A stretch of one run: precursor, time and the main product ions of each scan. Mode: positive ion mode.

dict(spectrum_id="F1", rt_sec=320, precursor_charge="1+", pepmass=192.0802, mz=[192.0801,169.0643,155.0489,152.0559], rel=[100,36,1,1])

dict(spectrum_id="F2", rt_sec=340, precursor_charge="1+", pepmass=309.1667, mz=[309.1668,235.1299,105.0306,80.0229,291.1578,251.1245,189.0886,263.1615,112.0132,161.0939,249.1100,204.1480,277.1407,247.1669,291.1216,245.1525,193.0849,175.1096], rel=[100,44,9,6,6,5,5,4,4,4,3,3,3,2,2,2,2,2])

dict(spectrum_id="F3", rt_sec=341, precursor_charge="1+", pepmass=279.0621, mz=[279.0620,222.9994,241.0099,261.1469,243.1379,221.1146,251.1626,233.1160,219.1372], rel=[100,22,9,2,1,1,1,1,1])

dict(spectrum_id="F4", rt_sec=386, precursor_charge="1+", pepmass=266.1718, mz=[266.1693,195.0915,119.0607,207.1355,100.0756,208.1385,181.0842,222.1566,56.9463,210.2119,108.0827,248.1346,93.1243], rel=[100,4,3,2,1,1,1,1,1,1,1,1,1])

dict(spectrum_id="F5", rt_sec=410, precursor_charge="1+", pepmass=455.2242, mz=[455.2187,267.1190,211.0931,123.0408,209.0767,245.1364,193.0815,137.0564,197.0777,381.1878,295.1493,325.1596,223.0932,309.1631,279.1210,235.1277,239.1226,179.0650], rel=[100,25,20,12,8,5,5,5,4,4,4,4,4,4,4,3,3,3])

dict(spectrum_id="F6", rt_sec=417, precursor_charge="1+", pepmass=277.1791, mz=[277.1765,231.1733,123.0798,213.1628,259.1680,121.1004,235.1673,109.0643,167.1055,173.1307,149.0948,259.1304,203.1406,161.1311,235.1309,147.1156,135.1156,95.0846], rel=[100,26,8,6,5,4,3,3,2,2,2,2,2,2,1,1,1,1])

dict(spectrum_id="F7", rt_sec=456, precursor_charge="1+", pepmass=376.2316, mz=[113.0590,213.1093,155.0678,172.0709,139.0730,97.0258,272.9659,359.1836,219.1364,336.7885], rel=[100,16,7,5,4,3,2,2,2,2])

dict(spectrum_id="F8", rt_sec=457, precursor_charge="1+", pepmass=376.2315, mz=[113.0591,213.1086,155.0673,172.0691,197.1138,124.0178,66.8899,199.0530,55.9593,66.9232], rel=[100,50,49,27,16,8,7,7,7,6])

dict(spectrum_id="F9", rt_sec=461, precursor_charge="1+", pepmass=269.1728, mz=[269.1709,251.1989,241.1205,251.1625,227.1052,115.0855,123.9930,241.1559,233.1534,139.0748,135.1162,251.1420,81.0692,213.0895,95.0848,173.1315,211.1098,107.0845], rel=[100,2,2,2,2,1,1,1,1,1,1,1,1,1,1,1,1,1])

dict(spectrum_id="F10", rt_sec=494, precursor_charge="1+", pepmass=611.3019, mz=[611.3029,423.1969,437.2117,211.0930,197.0765,227.1272,235.1297,123.0412,137.0570,181.0837,193.0849,213.1122,238.1040,195.0984,231.7638,249.1100,365.1929,397.7293], rel=[100,57,31,19,10,7,6,5,5,5,5,4,4,4,4,3,3,3])

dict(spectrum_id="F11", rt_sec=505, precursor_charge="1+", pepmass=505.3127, mz=[505.3065,337.1294,445.2519,473.2800,275.1626,261.1064,247.1295,123.0408,195.0613,277.1377,235.1290,177.1248,275.2846,305.1712,333.2005,495.3435,304.1423,109.9606], rel=[100,22,8,8,8,6,6,5,5,4,4,4,4,4,4,4,4,4])

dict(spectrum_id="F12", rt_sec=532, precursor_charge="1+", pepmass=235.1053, mz=[235.1053,151.0385,111.0531,152.0417], rel=[100,50,20,3])

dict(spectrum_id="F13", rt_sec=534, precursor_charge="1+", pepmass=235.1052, mz=[235.1054,151.0385,111.0532,152.0418], rel=[100,46,17,1])

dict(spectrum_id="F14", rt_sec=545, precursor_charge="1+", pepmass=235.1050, mz=[235.1052,151.0383,111.0530], rel=[100,45,16])

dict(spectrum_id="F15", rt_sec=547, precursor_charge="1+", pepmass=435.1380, mz=[412.1219,430.1330,407.1166,389.1052,394.1114,435.1420,375.2484,377.2659,347.2903,369.0805,373.2680,131.0846,207.1362,417.2554,263.1612,371.0956,377.2270,333.1995], rel=[100,72,70,20,12,11,11,7,5,4,4,4,3,3,3,3,3,3])

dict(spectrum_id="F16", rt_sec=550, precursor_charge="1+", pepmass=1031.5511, mz=[1031.5486,1013.5347,789.4260,995.5140,303.1529,955.6245,448.1929,411.8208,377.8495,98.9095,76.8865,63.0216,376.2845,227.1166,53.9584], rel=[100,57,13,9,6,4,4,4,4,4,4,4,4,4,4])

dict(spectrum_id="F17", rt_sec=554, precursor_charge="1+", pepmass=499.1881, mz=[209.0775,109.0254,191.1032,80.0227,87.0434,112.0124,181.0456,198.0479,84.9521,420.9388,245.1145,120.9315,133.0853,193.0820,411.0902,167.0673,109.1008,123.0409], rel=[100,51,38,26,25,17,9,8,5,5,4,4,4,4,4,4,4,4])

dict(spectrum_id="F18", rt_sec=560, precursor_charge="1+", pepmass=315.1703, mz=[315.1700,170.0852,154.1081,297.3337,153.1019,186.1644,114.9609,181.0863,171.0887,283.1138], rel=[100,64,34,5,3,3,3,2,2,1])

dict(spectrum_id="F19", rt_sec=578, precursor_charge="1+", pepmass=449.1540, mz=[426.1376,421.1326,444.1486,403.1216,408.1250,449.1519,257.0611,383.0934,243.0464,271.0766,123.1166,385.1138,381.0790,319.1863,365.0841,135.1166,283.1132,145.1000], rel=[100,89,82,21,14,9,6,5,4,4,3,3,2,2,2,2,2,2])

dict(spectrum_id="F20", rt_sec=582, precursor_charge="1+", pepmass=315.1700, mz=[315.1687,170.0849,154.1079,187.1107,186.1646,153.1013,114.9608,283.1131,181.0863,269.1909,251.0569,297.1822], rel=[100,62,34,7,3,3,3,3,2,2,2,1])

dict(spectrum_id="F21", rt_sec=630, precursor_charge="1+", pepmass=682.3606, mz=[581.2397,525.1776,637.3039,393.0826,139.0757,453.4103,588.5401,336.0061,540.4774,305.1593,346.3817,545.9905,209.0983,675.0425,107.9856,94.0383,159.1155], rel=[100,35,22,11,4,4,4,4,4,4,4,4,4,4,4,4,4])

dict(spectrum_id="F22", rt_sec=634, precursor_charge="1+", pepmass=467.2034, mz=[355.0787,467.2036,311.0891,198.9642,242.9539,356.0820,224.9430], rel=[100,98,52,35,29,3,2])

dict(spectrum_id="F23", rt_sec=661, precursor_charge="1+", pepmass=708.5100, mz=[551.3254,495.2594,607.3825,577.4706,181.9471,537.3019,494.4104,312.7031,429.9384,395.7000], rel=[100,89,40,29,28,27,25,24,24,23])

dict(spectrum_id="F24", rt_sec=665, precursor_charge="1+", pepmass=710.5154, mz=[553.3329,497.2701,496.2679,552.3297,609.3965,495.2595,608.3922,440.2036,441.2073,665.4506,551.3210,199.1329,328.1159,323.2936,159.1031,642.3452,145.9136,487.8479], rel=[100,80,61,55,45,12,12,6,6,6,5,4,3,3,3,3,3,2])

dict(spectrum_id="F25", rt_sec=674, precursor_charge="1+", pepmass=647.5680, mz=[647.5720,587.4910,557.0893,475.3337,84.8915,559.4671,285.3078,103.9070,615.6345,60.0611,204.8305,352.9863,127.9561,335.1839,103.9137], rel=[100,12,8,6,6,5,5,5,5,4,4,4,4,4,4])

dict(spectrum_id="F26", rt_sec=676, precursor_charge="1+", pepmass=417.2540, mz=[361.1913,305.1288,249.0651,327.1744,332.8246,367.1447,189.0746,315.2255,293.9589,384.1674,331.0983,203.1024,72.0473,352.0206,266.1640,315.9620,75.9232,294.7990], rel=[100,40,7,5,2,2,2,2,2,2,2,2,2,2,2,2,2,2])

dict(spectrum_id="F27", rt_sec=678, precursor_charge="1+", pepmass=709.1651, mz=[709.1643,176.0217,292.0405,94.0773,343.1758,542.7856,459.2761,211.0944,520.3601,127.0723,465.5664,88.0635,175.1419,684.3280], rel=[100,1,1,1,1,1,1,1,1,1,1,1,1,1])

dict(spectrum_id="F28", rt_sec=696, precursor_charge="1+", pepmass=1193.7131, mz=[1193.7059,313.2353,481.2715,681.3711,735.4185,201.1112,535.3182,401.2148,881.4661,682.3845,123.0086,146.0898,726.8334,520.9374,470.5202,654.6304,145.1505,410.3913], rel=[100,28,21,19,16,12,11,10,9,8,7,6,6,6,6,5,5,5])

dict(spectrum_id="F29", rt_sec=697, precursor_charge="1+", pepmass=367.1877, mz=[142.9380,367.1861,80.9478,160.9488,194.8315,77.0537,212.9567,267.3211,138.0686,138.1478,210.1382,69.9665,59.8890], rel=[100,84,6,5,3,3,3,3,2,2,2,2,2])

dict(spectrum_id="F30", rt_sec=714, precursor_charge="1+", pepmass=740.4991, mz=[591.3580,535.2947,647.4200,509.2429,479.2294,453.1765,565.3018,147.0792,495.2583,363.1693,447.8890,194.8988], rel=[100,93,53,24,14,8,6,6,4,3,3,2])

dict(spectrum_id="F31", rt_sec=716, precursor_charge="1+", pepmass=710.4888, mz=[591.3568,647.4192,535.2947,497.2423,553.3051,479.2325,276.2672,495.2631,609.3672,439.2008,551.3255,272.2564,423.1698,259.2404], rel=[100,85,69,36,33,22,19,10,10,5,3,2,2,2])

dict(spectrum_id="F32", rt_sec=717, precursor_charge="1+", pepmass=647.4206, mz=[647.4184,535.2950,591.3572,479.2327,423.1716,379.2959,549.5734], rel=[100,43,38,17,4,2,1])

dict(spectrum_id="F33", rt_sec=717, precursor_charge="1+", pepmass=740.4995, mz=[583.3160,527.2542,639.3804,591.3610,509.2434,535.2911,418.2251,647.4088,474.2896,695.4297,363.1730,601.3187,495.2661,213.8377,459.2650,437.2773,720.4639,231.7915], rel=[100,86,34,26,20,14,11,9,8,8,7,7,6,6,5,5,5,5])

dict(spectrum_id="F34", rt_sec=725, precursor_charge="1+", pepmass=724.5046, mz=[605.3721,549.3101,661.4349,493.2479,495.2634,551.3263,516.3734,350.8184,512.8699,119.0756,135.0873,223.8406], rel=[100,79,38,16,13,11,2,2,2,2,2,2])

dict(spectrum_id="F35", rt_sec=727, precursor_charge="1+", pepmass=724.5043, mz=[605.3724,549.3101,661.4344,493.2477,495.2619,567.3177,551.3257,511.2596,623.3856,607.3846,398.3910,173.9152,283.9902,446.8297,704.8425,679.4313,219.7715,134.1364], rel=[100,89,41,19,17,14,13,12,8,4,2,2,2,2,2,2,2,2])

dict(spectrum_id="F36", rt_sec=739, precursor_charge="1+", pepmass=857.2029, mz=[857.2016,146.1739,452.8093,381.3342,292.8605,114.1355,87.9553,578.6840,692.9224,316.8316,439.4800,710.4988,203.0151,90.9716,169.9122,475.3133,559.7272,283.8698], rel=[100,3,2,2,2,2,2,2,2,2,2,2,2,2,2,2,2,2])

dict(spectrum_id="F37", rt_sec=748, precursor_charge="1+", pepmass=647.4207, mz=[535.2950,591.3577,647.4193,479.2322], rel=[100,69,23,22])

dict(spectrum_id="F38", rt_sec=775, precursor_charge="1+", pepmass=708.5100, mz=[551.3264,495.2636,607.3875,439.2009,415.2746,98.0029,406.3423,691.7797,211.1891,189.9658,322.8357,631.2010,216.8035,177.9252,123.8989,81.9508,227.2622,321.3193], rel=[100,96,35,8,7,7,6,5,5,5,5,5,5,5,5,5,5,5])

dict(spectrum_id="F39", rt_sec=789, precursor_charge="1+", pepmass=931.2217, mz=[931.2203,831.1575,451.3161,661.8947,415.1211,53.9277,193.8846,77.9356,92.8875,494.7577,156.1581,184.9313,111.9621,133.9217,134.8810,69.9992,60.0475,50.9191], rel=[100,4,3,3,3,3,3,3,3,3,3,3,3,3,3,2,2,2])

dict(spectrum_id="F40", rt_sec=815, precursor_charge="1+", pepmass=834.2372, mz=[299.0604,239.0938,355.0681,167.0549,357.0670,301.0573,300.0629,359.0260,356.0677,360.0275,91.0566,225.0427,361.0236,241.0908,240.0937,285.0080,373.0785,221.0827], rel=[100,75,73,55,47,37,36,36,31,28,27,26,20,19,18,17,14,13])

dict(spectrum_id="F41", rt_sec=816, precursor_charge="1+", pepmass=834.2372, mz=[299.0606,239.0941,355.0686,357.0667,167.0550,356.0693,359.0267,300.0608,301.0573,361.0247,91.0568,360.0282,225.0433,240.0951,241.0921,149.0441,221.0848,344.9778], rel=[100,76,76,71,63,43,43,39,36,22,21,20,19,19,19,17,14,13])

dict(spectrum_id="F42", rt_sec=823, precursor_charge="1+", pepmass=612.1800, mz=[357.0667,355.0695,239.0943,91.0567,356.0695,301.0580,299.0604,241.0907,167.0544,420.9939,240.0946,285.0072,300.0607,375.0770,287.0052,373.0788,303.0191,221.0825], rel=[100,64,51,40,35,33,30,29,27,25,23,21,20,20,19,16,14,13])

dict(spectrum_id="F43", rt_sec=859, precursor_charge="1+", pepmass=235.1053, mz=[235.1055,151.0382,111.0529,217.1214,217.1584,226.8929,211.9256,131.9733,161.0952,179.1053,175.0746,113.9632,224.9265,189.0905,217.0854], rel=[100,48,17,2,2,2,2,2,1,1,1,1,1,1,1])

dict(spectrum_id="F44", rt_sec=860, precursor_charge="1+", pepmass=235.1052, mz=[235.1055,151.0382,111.0530,211.9267,131.9736,226.8936,113.9628,189.1636,217.1584,217.1211,207.1008], rel=[100,46,16,2,2,2,1,1,1,1,1])

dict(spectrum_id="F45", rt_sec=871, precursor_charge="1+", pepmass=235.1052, mz=[235.1057,151.0383,111.0530,217.1212,217.0851,217.1582,175.1473,175.1109,119.0849,189.0909,193.1216], rel=[100,50,19,2,2,2,1,1,1,1,1])

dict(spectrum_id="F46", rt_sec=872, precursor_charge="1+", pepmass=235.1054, mz=[235.1058,151.0384,111.0531,217.1216,131.9734,217.1564,175.1103,175.1475,211.9267,217.0845,189.1265,179.1054,147.1157,193.1228,175.0736], rel=[100,44,16,2,2,2,2,2,1,1,1,1,1,1,1])

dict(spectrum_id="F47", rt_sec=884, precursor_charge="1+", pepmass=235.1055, mz=[235.1056,151.0383,111.0530,217.0831,217.1212,217.1589,175.1119,189.0912,133.1008,203.0702,189.1267,211.9276], rel=[100,47,16,2,2,2,1,1,1,1,1,1])

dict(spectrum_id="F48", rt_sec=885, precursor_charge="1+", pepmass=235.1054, mz=[235.1057,151.0383,111.0530,217.1205,217.1568,189.1251,217.0853,211.9253,159.1151,179.1047,193.0842,189.0894], rel=[100,45,16,2,1,1,1,1,1,1,1,1])

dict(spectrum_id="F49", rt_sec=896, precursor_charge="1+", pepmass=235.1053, mz=[235.1056,151.0382,111.0529,217.1203,175.0750,189.1272,189.1636,175.1116,211.9291,193.1227,175.1484,179.1070,133.1008,217.0859,217.1585], rel=[100,49,16,2,1,1,1,1,1,1,1,1,1,1,1])

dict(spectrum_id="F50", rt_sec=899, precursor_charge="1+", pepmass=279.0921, mz=[279.0925,219.0563,223.0760,273.9196,261.1480,247.8316,213.2040,156.0629,197.8377,98.8765,219.9693,87.0297,239.2025,162.8839,74.0439], rel=[100,2,2,2,2,1,1,1,1,1,1,1,1,1,1])

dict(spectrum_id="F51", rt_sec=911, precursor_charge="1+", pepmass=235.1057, mz=[235.1061,151.0384,111.0531,217.1585,207.1011,175.1114,175.0753,67.9388,189.1268,217.0857,175.1466,149.9986,193.1235,217.1207,173.1328,217.0506,107.0849,189.0534], rel=[100,50,17,3,2,2,2,2,2,2,2,2,1,1,1,1,1,1])

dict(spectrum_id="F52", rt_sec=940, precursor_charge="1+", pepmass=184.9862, mz=[132.9669,157.1009,139.0760,133.9751,167.0709,76.0121], rel=[100,91,68,45,43,42])

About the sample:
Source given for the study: environmental samples
Acquired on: LTQ Orbitrap Elite
Latitude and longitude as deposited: 32.87 N, 117.25 W
Method: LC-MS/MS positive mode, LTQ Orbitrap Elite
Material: aerosol
Setting: coastal air
Title: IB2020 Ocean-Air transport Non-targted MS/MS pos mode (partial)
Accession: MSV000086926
